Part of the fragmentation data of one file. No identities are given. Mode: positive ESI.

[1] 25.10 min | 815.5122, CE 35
729.3914 [100%]

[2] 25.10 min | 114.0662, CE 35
85.9667 [100%]

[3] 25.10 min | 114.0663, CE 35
85.9495 [100%]

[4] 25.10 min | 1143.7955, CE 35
1143.7944 [100%]

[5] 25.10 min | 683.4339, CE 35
331.1830 [23%]; 419.2042 [28%]; 419.2406 [45%]; 429.1045 [23%]; 435.2361 [20%]; 463.2697 [18%]; 557.2624 [32%]; 557.3172 [47%]; 597.2898 [100%]; 611.3687 [21%]

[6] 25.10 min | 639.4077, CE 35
271.1590 [27%]; 287.1547 [38%]; 375.1811 [35%]; 375.2118 [59%]; 391.2074 [24%]; 419.2406 [24%]; 513.2391 [55%]; 513.2885 [84%]; 553.2672 [100%]; 567.3389 [24%]

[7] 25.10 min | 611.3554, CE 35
355.0533 [55%]; 355.0814 [94%]; 356.0536 [59%]; 356.0823 [100%]; 357.0509 [23%]; 357.0798 [47%]; 441.3376 [19%]; 485.3217 [50%]; 485.3667 [77%]; 525.2679 [25%]

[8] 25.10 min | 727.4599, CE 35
727.4183 [100%]

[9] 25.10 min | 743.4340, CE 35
479.2430 [9%]; 543.4605 [9%]; 617.3899 [18%]; 617.4537 [36%]; 657.2849 [71%]; 657.3556 [100%]

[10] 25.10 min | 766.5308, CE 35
291.2192 [41%]; 291.2399 [78%]; 335.2427 [21%]; 335.2684 [37%]; 623.3270 [27%]; 623.3928 [40%]; 661.4835 [19%]; 705.5135 [28%]; 750.4603 [72%]; 750.5464 [100%]

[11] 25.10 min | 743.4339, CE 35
479.2434 [10%]; 543.4599 [7%]; 617.3895 [8%]; 617.4527 [9%]; 657.2850 [73%]; 657.3560 [100%]; 658.3578 [7%]

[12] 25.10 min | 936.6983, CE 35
305.9805 [45%]; 417.3727 [45%]; 653.4750 [32%]; 723.4375 [31%]; 727.4596 [24%]; 793.5304 [100%]; 794.5342 [28%]; 832.5227 [21%]; 919.6743 [40%]; 920.6743 [22%]
